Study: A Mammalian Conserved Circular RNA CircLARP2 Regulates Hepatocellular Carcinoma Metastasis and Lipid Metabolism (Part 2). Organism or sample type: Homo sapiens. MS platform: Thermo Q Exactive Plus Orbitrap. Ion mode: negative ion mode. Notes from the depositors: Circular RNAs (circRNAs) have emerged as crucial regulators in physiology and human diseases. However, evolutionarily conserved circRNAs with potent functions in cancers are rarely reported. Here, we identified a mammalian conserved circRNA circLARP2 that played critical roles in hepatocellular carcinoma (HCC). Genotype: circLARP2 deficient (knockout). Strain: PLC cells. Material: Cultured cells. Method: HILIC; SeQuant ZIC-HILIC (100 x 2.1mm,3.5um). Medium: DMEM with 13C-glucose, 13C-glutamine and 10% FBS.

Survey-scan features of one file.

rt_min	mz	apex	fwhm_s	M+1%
9.06	764.524	2.1e6	3	51
9.09	746.513	1.4e6	3	45
9.13	747.566	2.6e6	3	46
9.14	714.508	1.8e6	7	50
9.14	688.492	1.3e6	4	47
9.14	717.518	1.1e6	6	-
9.19	740.524	1.7e6	3	47
9.23	751.538	1.0e6	4	46
9.25	748.529	2.7e6	4	50
9.27	722.513	6.6e6	3	47
9.27	725.523	1.7e6	3	43
9.33	790.539	2.1e6	3	60
9.33	367.358	1.4e6	3	31
9.35	100.933	1.0e7	10	-
9.35	115.921	3.4e6	11	-
9.35	158.975	1.5e6	10	4
9.35	101.934	1.3e6	10	6
9.36	672.498	1.8e6	3	42
9.36	130.944	1.7e6	10	1
9.39	582.510	4.7e6	2	41
9.39	592.544	1.8e6	2	44
9.39	594.551	1.5e6	3	41
9.39	590.537	1.3e6	2	49
9.40	112.985	1.0e6	9	3
9.41	698.513	1.5e6	3	44
9.41	748.529	1.1e6	2	52
9.43	833.602	9.2e5	2	52
9.52	766.539	3.9e6	4	55
9.57	745.550	2.0e6	4	-
9.57	744.546	9.3e5	4	-
9.58	742.540	3.0e6	4	49
9.58	746.553	9.4e5	4	-
9.61	716.524	3.3e6	4	50
9.62	719.534	1.2e6	4	54
9.69	788.582	2.4e6	2	50
9.72	750.545	3.0e6	3	48
9.79	790.598	1.5e6	3	50
9.81	726.545	1.5e6	4	47
9.84	700.529	4.9e6	3	44
9.84	703.539	1.0e6	3	44
